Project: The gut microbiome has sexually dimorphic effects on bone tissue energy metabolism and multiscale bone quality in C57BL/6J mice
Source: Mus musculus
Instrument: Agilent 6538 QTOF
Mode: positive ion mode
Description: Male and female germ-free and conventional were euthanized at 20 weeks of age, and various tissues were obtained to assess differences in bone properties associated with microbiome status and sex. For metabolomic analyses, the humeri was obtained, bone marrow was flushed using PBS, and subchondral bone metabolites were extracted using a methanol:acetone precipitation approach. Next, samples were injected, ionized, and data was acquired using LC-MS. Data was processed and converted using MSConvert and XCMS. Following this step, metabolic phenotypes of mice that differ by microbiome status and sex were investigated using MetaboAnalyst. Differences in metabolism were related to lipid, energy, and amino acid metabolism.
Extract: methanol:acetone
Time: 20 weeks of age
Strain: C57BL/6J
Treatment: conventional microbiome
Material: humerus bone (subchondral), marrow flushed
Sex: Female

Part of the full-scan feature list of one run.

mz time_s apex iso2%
111.965 616 1.3e3 -
243.936 616 1.1e3 -
124.194 616 9.4e2 -
248.893 618 2.6e3 -
220.932 618 1.5e3 -
161.977 620 1.9e3 -
102.940 620 1.6e3 -
236.851 621 2.4e3 -
140.915 621 2.3e3 -
113.939 621 2.2e3 -
198.125 621 1.4e3 -
110.056 621 1.1e3 -
122.141 621 1.0e3 -
178.884 621 9.5e2 -
256.902 623 1.8e3 -
116.928 625 1.3e3 -
160.982 627 3.5e3 -
111.943 627 3.2e3 -
1221.978 627 1.4e3 -
124.222 627 9.0e2 -
108.957 628 4.0e3 -
115.956 628 4.0e3 -
124.163 628 1.7e3 -
226.152 628 1.3e3 -
124.175 628 1.3e3 -
126.089 628 1.1e3 -
124.191 628 9.9e2 -
124.229 628 9.0e2 -
241.882 631 1.5e3 -
186.105 632 1.2e3 -
100.074 632 1.2e3 -
156.887 633 7.3e3 -
272.873 633 9.4e2 -
130.084 635 1.7e3 -
141.933 635 1.6e3 -
197.891 635 1.1e3 -
149.935 635 9.1e2 -
150.127 636 2.4e3 -
229.085 636 1.2e3 -
124.237 636 9.5e2 -
